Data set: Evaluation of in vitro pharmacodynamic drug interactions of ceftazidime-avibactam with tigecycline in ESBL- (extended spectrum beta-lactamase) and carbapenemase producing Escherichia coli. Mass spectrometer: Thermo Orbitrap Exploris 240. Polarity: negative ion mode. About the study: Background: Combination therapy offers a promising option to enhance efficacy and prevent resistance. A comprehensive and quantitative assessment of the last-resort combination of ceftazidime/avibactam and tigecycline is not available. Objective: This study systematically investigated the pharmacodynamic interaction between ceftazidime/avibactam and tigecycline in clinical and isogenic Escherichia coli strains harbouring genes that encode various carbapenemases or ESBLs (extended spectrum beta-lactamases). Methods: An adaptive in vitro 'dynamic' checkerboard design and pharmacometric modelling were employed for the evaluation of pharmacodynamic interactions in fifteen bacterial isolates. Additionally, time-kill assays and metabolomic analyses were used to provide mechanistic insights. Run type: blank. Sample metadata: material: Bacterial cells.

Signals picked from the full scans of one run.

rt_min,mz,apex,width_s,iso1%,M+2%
2.30,138.0674,1.8e5,5,-,-
2.30,150.0675,1.7e5,12,-,-
2.30,96.0568,1.7e5,5,-,-
2.30,134.0361,1.6e5,6,-,-
2.30,134.0725,1.6e5,7,-,-
2.30,122.0361,1.4e5,6,-,-
2.30,144.0569,1.3e5,5,-,-
2.30,116.0255,1.3e5,9,-,-
2.30,104.0256,1.2e5,7,-,-
2.30,116.9346,9.6e4,5,-,-
2.30,205.0732,9.6e4,8,-,-
2.30,146.0725,9.4e4,5,-,-
2.30,149.0470,9.2e4,4,-,-
2.30,90.0098,8.8e4,4,-,-
2.30,194.9060,7.8e4,28,-,-
2.30,107.0382,7.4e4,12,-,-
2.30,121.0409,6.6e4,14,-,-
2.30,161.0472,5.7e4,11,-,-
2.30,106.0560,5.6e4,7,-,-
2.32,121.0296,1.8e5,7,-,-
2.32,276.0145,1.3e5,7,-,-
2.32,363.9445,1.3e5,7,-,-
2.32,365.9426,1.3e5,7,-,-
2.33,136.8633,8.3e5,4,-,-
2.39,61.0182,1.9e6,4,-,-
2.39,73.0296,9.1e5,9,-,-
2.39,141.0171,7.6e5,2,-,-
2.39,156.9910,3.0e5,67,-,-
2.40,61.9884,1.4e6,3,-,-
2.40,194.9060,8.3e4,9,-,-
2.41,61.0182,1.9e6,4,-,-
2.41,114.9365,9.6e4,6,-,-
2.43,134.8653,1.6e6,9,-,-
2.44,61.9884,1.3e6,3,-,-
2.44,363.9445,1.3e5,5,-,-
2.45,141.0171,7.7e5,7,-,-
2.46,134.8654,1.5e6,6,-,-
2.46,121.0297,1.6e5,6,-,-
2.48,136.8634,8.8e5,10,-,-
2.50,65.0146,1.5e6,9,-,-
2.50,145.0522,3.2e5,2,-,-
2.50,107.0364,2.8e5,5,-,-
2.51,61.9884,1.3e6,6,-,-
2.53,61.0181,1.9e6,7,-,-
2.53,131.0365,1.4e5,4,-,-
2.53,147.0678,1.2e5,4,-,-
2.53,90.0099,5.8e4,4,-,-
2.55,275.0113,1.8e6,3,9,43
2.55,363.9444,1.8e5,3,-,-
2.55,283.9065,1.6e5,3,-,-
2.55,365.9426,1.5e5,3,-,-
2.55,213.0896,1.4e5,3,-,-
2.55,225.0896,1.3e5,4,-,-
2.55,285.9048,1.2e5,3,-,-
2.55,276.0067,1.1e5,3,-,-
2.55,233.9847,1.1e5,3,-,-
2.55,189.0784,1.0e5,12,-,-
2.55,212.0943,9.8e4,3,-,-
2.55,185.0835,9.6e4,6,-,-
2.55,210.0787,9.5e4,3,-,-
2.55,196.0630,6.5e4,7,-,-
2.55,227.1052,6.2e4,4,-,-
2.57,73.0296,9.6e5,7,-,-
2.57,169.8338,6.9e5,12,-,-
2.59,61.9884,1.3e6,4,-,-
2.59,132.0569,3.8e5,6,10,-
2.59,148.0518,1.8e5,5,-,-
2.59,114.9364,1.6e5,2,-,-
2.59,81.0459,7.5e4,7,-,-
2.59,194.9060,7.2e4,12,-,-
2.59,161.8853,6.8e4,25,-,-
2.60,109.0408,8.4e5,6,-,-
2.60,145.0521,4.0e5,5,-,-
2.60,107.0445,3.8e5,5,-,-
2.60,107.0364,3.2e5,4,-,-
2.60,130.0412,2.8e5,6,-,-
2.60,65.9986,2.1e5,6,-,-
2.60,131.0365,2.0e5,5,-,-
2.60,105.0459,1.9e5,6,-,-
2.60,147.0678,1.7e5,4,-,-
2.60,67.0302,1.7e5,5,-,-
2.60,136.0518,1.6e5,5,-,-
2.60,104.0256,1.3e5,2,-,-
2.60,138.0674,1.3e5,6,-,-
2.60,90.0098,1.3e5,4,-,-
2.60,66.0098,1.1e5,4,-,-
2.60,144.0569,1.1e5,6,-,-
2.60,107.0252,1.1e5,6,-,-
2.60,116.0256,1.0e5,6,-,-
2.60,107.0382,6.3e4,6,-,-
2.61,134.8653,1.6e6,8,-,-
2.61,136.8633,9.2e5,7,-,-
2.63,114.9364,1.4e5,2,-,-
2.63,150.0675,1.3e5,6,-,-
2.63,96.0568,1.2e5,7,-,-
2.63,149.0470,5.6e4,6,-,-
2.64,275.0113,1.6e6,2,9,44
2.64,196.9721,9.5e5,2,7,-
2.64,171.0679,3.6e5,5,-,-
2.64,173.0835,1.3e5,5,-,-
2.64,172.0631,1.3e5,9,-,-
2.64,233.9847,9.0e4,9,-,-
2.64,184.0630,8.1e4,2,-,-
2.64,260.9957,7.7e4,9,-,-
2.64,239.1052,7.0e4,10,-,-
2.65,73.0296,9.5e5,6,-,-
2.66,158.9108,8.4e4,32,-,-
2.67,237.0896,7.0e4,9,-,-
2.67,333.8813,6.4e4,9,-,-
2.68,141.0171,7.7e5,6,-,-
2.69,61.9884,1.4e6,4,-,-
2.69,198.0787,1.6e5,6,-,-
2.70,136.8634,8.8e5,8,-,-
2.70,363.9445,1.4e5,9,-,-
2.70,295.8656,6.0e4,9,-,-
2.71,146.9661,4.3e5,47,-,-
2.72,141.0171,7.8e5,7,-,-
2.72,276.0066,7.0e4,9,-,-
2.73,194.9739,1.6e6,6,6,-
2.73,213.0896,1.2e5,6,-,-
2.73,283.9066,1.2e5,4,-,-
2.73,285.9048,1.2e5,4,-,-
2.73,225.0896,1.0e5,6,-,-
2.73,200.0944,7.7e4,11,-,-
2.73,185.0837,7.1e4,8,-,-
2.74,314.0224,8.9e4,4,-,-
2.74,216.0891,6.4e4,4,-,-
2.78,65.0146,1.3e6,8,-,-
2.78,121.0296,3.3e5,7,-,-
2.78,145.0522,2.6e5,5,-,-
2.78,107.0446,2.5e5,5,-,-
2.78,114.9364,1.5e5,2,-,-
2.78,131.0365,1.4e5,4,-,-
2.79,238.8093,6.4e4,36,-,-
2.80,134.8652,1.5e6,13,-,-
2.82,61.0183,1.8e6,4,-,-
2.84,145.0521,2.7e5,3,-,-
2.84,107.0364,2.5e5,6,-,-
2.84,107.0445,2.0e5,6,-,-
2.84,133.0521,2.0e5,6,-,-
2.84,130.0412,1.9e5,6,-,-
2.84,147.0678,1.2e5,6,-,-
2.84,174.8294,1.1e5,25,-,-
2.85,186.0787,1.8e5,6,-,-
2.85,285.9047,1.3e5,6,-,-
2.85,212.0944,8.9e4,6,-,-
2.85,237.0895,6.8e4,7,-,-
2.86,194.9739,1.8e6,6,5,39
2.86,283.9064,1.5e5,6,-,-
2.86,365.9426,1.5e5,4,-,-
2.86,213.0896,1.2e5,6,-,-
2.86,233.9848,9.9e4,7,-,-
2.86,185.0835,8.4e4,6,-,-
2.86,189.0784,8.2e4,5,-,-
2.86,242.9504,7.6e4,7,-,-
2.87,134.0725,9.2e4,6,-,-
2.87,107.0252,7.2e4,6,-,-
2.88,275.0113,1.3e6,6,11,44
2.88,171.0678,3.6e5,6,-,-
2.88,163.0627,1.3e5,6,-,-
2.88,225.0896,1.3e5,7,-,-
2.88,363.9444,1.2e5,6,-,-
2.88,134.0361,1.0e5,7,-,-
2.88,304.8312,1.0e5,6,-,-
2.88,253.9935,1.0e5,6,-,-
2.88,260.9611,9.0e4,5,-,-
2.88,114.9364,9.0e4,4,-,-
2.88,210.0787,8.5e4,6,-,-
2.88,276.0066,7.3e4,7,-,-
2.88,306.8289,6.0e4,6,-,-
2.89,61.9884,1.4e6,6,-,-
2.89,184.0631,9.1e4,6,-,-
2.89,331.8834,6.4e4,5,-,-
2.89,190.0736,6.2e4,7,-,-
2.89,295.8656,5.9e4,6,-,-
2.89,224.0943,5.8e4,6,-,-
2.90,65.0146,1.1e6,6,-,-
2.90,146.9661,4.5e5,9,-,-
2.91,141.0171,7.6e5,9,-,-
2.93,179.0383,1.2e5,31,-,-
2.94,134.8652,1.6e6,17,-,-
2.95,61.0181,1.9e6,4,-,-
2.96,96.0568,1.3e5,7,-,-
3.00,163.9084,1.4e5,3,-,-
3.01,136.8633,7.8e5,7,-,-
3.01,183.0677,1.0e5,11,-,-
3.01,302.8333,1.0e5,11,-,-
3.01,260.9956,8.8e4,11,-,-
3.03,212.0943,8.9e4,8,-,-
3.04,198.0787,1.5e5,9,-,-
3.04,182.9888,6.9e4,176,-,-
3.04,196.0630,6.3e4,8,-,-
3.04,403.6622,6.0e4,9,-,-
3.04,237.0895,5.9e4,8,-,-
3.05,92.0255,3.2e5,18,-,-
3.05,114.9364,1.5e5,8,-,-
3.05,66.0099,1.1e5,7,-,-
3.05,84.0285,8.2e4,3,-,-
3.05,108.0204,6.0e4,8,-,-
3.07,196.9721,9.8e5,9,-,-
3.07,73.0295,8.1e5,2,-,-
3.07,277.0095,7.7e5,6,9,-
3.07,363.9445,2.1e5,6,-,-
3.07,365.9427,1.8e5,6,-,-
3.07,276.0145,1.8e5,8,-,-
3.07,283.9065,1.5e5,7,-,-
3.07,285.9047,1.3e5,6,-,-
3.07,276.0065,9.9e4,7,-,-
3.07,314.0223,9.5e4,6,-,-
3.07,233.9847,8.9e4,9,-,-
3.07,306.8288,7.7e4,7,-,-
3.07,295.8656,6.9e4,11,-,-
3.07,293.8677,6.6e4,13,-,-
3.07,173.9560,5.6e4,9,-,-
3.09,61.0181,1.9e6,11,-,-
3.09,147.0678,1.3e5,13,-,-
3.09,161.0834,9.1e4,10,-,-
3.09,146.0725,7.4e4,8,-,-
3.09,187.0627,7.3e4,11,-,-
3.10,132.0569,3.8e5,17,-,-
3.11,197.9754,6.6e4,10,-,-
3.12,61.9884,1.7e6,12,-,-
3.12,141.0171,7.3e5,3,-,-
3.12,123.9022,3.5e5,5,-,-
3.13,65.0146,1.8e6,4,-,-
3.13,83.0251,1.7e6,9,-,-
3.13,131.0365,1.8e5,10,-,-
3.13,90.0098,1.4e5,3,-,-
3.13,138.0674,1.3e5,7,-,-
3.13,116.9346,9.7e4,13,-,-
3.14,201.8483,9.2e4,9,-,-
3.15,61.9884,1.9e6,8,-,-
3.15,199.8514,7.9e4,9,-,-
3.16,197.8523,5.5e5,11,-,-
3.16,195.8554,4.1e5,11,-,-
3.16,194.8558,3.8e5,11,-,-
3.16,221.8748,2.8e5,6,-,-
3.16,196.8530,2.4e5,10,-,-
3.16,223.8726,1.7e5,6,-,-
3.16,199.8493,1.4e5,11,-,-
3.16,161.8853,1.0e5,19,-,-
3.16,198.8509,9.9e4,6,-,-
3.16,186.9059,9.5e4,5,-,-
3.17,141.0171,6.9e5,4,-,-
3.17,146.9661,6.3e5,19,-,-
3.17,131.0365,1.2e5,2,-,-
3.18,73.0296,8.4e5,8,-,-
3.20,275.0114,1.6e6,3,10,44
3.20,196.9721,1.0e6,3,-,-
3.20,145.0521,4.4e5,3,-,-
3.20,107.0364,3.6e5,3,-,-
3.20,157.0521,3.4e5,3,-,-
3.20,130.0412,3.1e5,3,-,-
3.20,159.0678,3.0e5,3,-,-
3.20,133.0521,2.6e5,9,-,-
3.20,114.9364,2.4e5,2,-,-
3.20,131.0365,2.0e5,2,-,-
3.20,198.0787,2.0e5,3,-,-
3.20,105.0459,1.9e5,3,-,-
3.20,65.9986,1.9e5,7,-,-
3.20,365.9427,1.9e5,4,-,-
3.20,363.9445,1.8e5,3,-,-
3.20,283.9066,1.7e5,3,-,-
3.20,148.0518,1.7e5,13,-,-
3.20,285.9047,1.5e5,3,-,-
3.20,134.0726,1.4e5,3,-,-
3.20,144.0569,1.3e5,3,-,-
3.20,225.0896,1.1e5,3,-,-
3.20,104.0256,1.0e5,3,-,-
3.20,116.0255,9.7e4,9,-,-
3.20,164.0468,8.5e4,6,-,-
3.20,81.0459,8.5e4,4,-,-
3.20,237.0896,6.9e4,6,-,-
3.20,149.0470,6.8e4,4,-,-
3.22,134.8652,1.4e6,14,-,-
3.22,141.0171,7.6e5,11,-,-
3.23,169.8338,7.3e5,42,-,-
3.24,275.0114,1.1e6,4,11,47
3.24,183.0678,9.2e4,3,-,-
3.24,114.9364,9.0e4,5,-,-
3.24,260.9611,6.3e4,4,-,-
3.25,65.0146,9.6e5,6,-,-
3.25,365.9427,1.3e5,3,-,-
3.25,363.9446,1.2e5,3,-,-
3.25,195.9773,9.7e4,3,-,-
3.25,314.0224,8.3e4,3,-,-
3.25,302.8334,7.9e4,4,-,-
3.25,295.8656,6.9e4,6,-,-
3.25,403.6622,5.9e4,6,-,-
3.25,293.8676,5.6e4,13,-,-
3.31,136.8633,7.8e5,7,-,-
3.32,65.0146,1.5e6,5,-,-
3.33,73.0296,9.0e5,8,-,-
3.33,107.0364,3.4e5,3,-,-
3.33,145.0521,3.1e5,5,-,-
3.33,186.0787,2.6e5,6,-,-
3.33,133.0521,2.6e5,5,-,-
3.33,65.9986,1.8e5,6,-,-
3.33,198.0786,1.8e5,2,-,-
3.33,114.9364,1.7e5,4,-,-
3.33,131.0365,1.6e5,5,-,-
3.33,189.0784,1.5e5,2,-,-
3.33,179.0383,1.3e5,7,-,-
3.33,161.0835,1.1e5,5,-,-
3.33,177.0784,1.0e5,5,-,-
3.33,116.9346,9.5e4,4,-,-
3.33,81.0459,8.7e4,5,-,-
3.33,104.0255,8.3e4,6,-,-
3.33,84.0285,7.3e4,7,-,-
3.35,171.8319,2.4e5,12,-,-
3.36,155.0019,4.7e5,8,-,-
3.37,73.0295,9.2e5,5,-,-
3.38,194.9738,1.9e6,3,-,-
3.38,275.0113,1.1e6,3,-,-
3.38,196.9720,7.3e5,3,-,-
3.38,277.0094,4.8e5,3,-,-
3.38,403.6621,7.2e4,2,-,-
3.39,136.8633,9.0e5,4,-,-
3.39,180.9569,5.9e5,199,-,-
3.40,182.9551,2.9e5,183,-,-
3.41,121.0296,1.3e5,11,-,-
3.42,277.0094,5.8e5,3,-,-
3.42,171.0678,5.7e5,3,-,-
3.42,159.0678,3.6e5,3,-,-
3.42,157.0521,3.5e5,3,-,-
3.42,186.0787,3.4e5,3,-,-
3.42,173.0835,2.3e5,3,-,-
3.42,172.0630,2.3e5,3,-,-
3.42,163.0627,2.3e5,3,-,-
3.42,225.0896,2.1e5,3,-,-
3.42,198.0787,2.1e5,3,-,-
3.42,213.0895,1.9e5,3,-,-
3.42,283.9065,1.9e5,6,-,-
3.42,285.9047,1.7e5,7,-,-
3.42,233.9848,1.6e5,3,-,-
3.42,175.0627,1.5e5,3,-,-
3.42,205.0732,1.5e5,3,-,-
3.42,212.0943,1.5e5,3,-,-
3.42,210.0787,1.4e5,3,-,-
3.42,200.0943,1.4e5,3,-,-
3.42,189.0784,1.4e5,3,-,-
3.42,184.0630,1.3e5,3,-,-
3.42,365.9426,1.3e5,7,-,-
3.42,185.0835,1.3e5,6,-,-
3.42,162.0675,1.3e5,3,-,-
3.42,161.0834,1.2e5,3,-,-
3.42,183.0677,1.1e5,5,-,-
3.42,237.0896,1.0e5,6,-,-
3.42,195.9689,1.0e5,3,-,-
3.42,216.0891,9.6e4,4,-,-
3.42,234.9799,9.6e4,4,-,-
3.42,164.0467,9.5e4,4,-,-
3.42,242.9505,9.2e4,7,-,-
3.42,202.0735,9.1e4,3,-,-
3.42,187.0627,9.1e4,3,-,-
3.42,252.8410,8.9e4,4,-,-
3.42,188.0944,8.7e4,9,-,-
3.42,190.0736,8.6e4,9,-,-
3.42,196.0630,8.4e4,10,-,-
3.42,169.0522,8.3e4,9,-,-
3.42,173.0471,8.3e4,6,-,-
3.42,331.8834,8.3e4,11,-,-
3.42,160.0518,8.0e4,3,-,-
3.42,239.1052,7.7e4,8,-,-
3.42,401.6643,7.7e4,5,-,-
3.42,203.8691,6.5e4,7,-,-
3.42,293.8676,6.3e4,7,-,-
3.42,158.0725,6.2e4,11,-,-
3.42,262.9588,6.2e4,8,-,-
3.42,191.0940,6.1e4,8,-,-
3.44,167.8369,8.3e5,24,-,-
3.44,169.8337,6.8e5,6,-,-
3.46,275.0113,1.7e6,4,-,-
3.46,141.0171,7.1e5,6,-,-
3.46,365.9425,2.1e5,3,-,-
3.46,314.0222,1.1e5,3,-,-
3.47,254.8390,8.7e4,7,-,-
3.48,73.0295,9.3e5,7,-,-
3.48,131.0365,1.8e5,4,-,-
3.48,146.0725,8.6e4,4,-,-
3.49,132.0569,4.0e5,4,-,-
3.49,145.0521,3.4e5,3,-,-
3.49,130.0412,2.4e5,4,-,-
3.49,133.0521,2.0e5,8,-,-
3.49,105.0459,1.6e5,7,-,-
3.49,114.9364,1.5e5,8,-,-
3.49,136.0517,1.5e5,4,-,-
3.49,138.0674,1.4e5,7,-,-
3.49,121.0521,1.3e5,8,-,-
3.49,122.0361,1.1e5,8,-,-
3.49,116.9346,7.3e4,8,-,-
3.49,149.0471,6.2e4,4,-,-
3.50,118.0412,2.2e5,4,-,-
3.50,147.0678,1.9e5,4,-,-
3.50,148.0518,1.9e5,7,-,-
3.50,134.0725,1.5e5,4,-,-
3.50,96.0568,1.1e5,7,-,-
3.50,81.0459,7.5e4,4,-,-
3.51,121.0296,1.3e5,9,-,-
3.54,136.8633,8.3e5,11,-,-
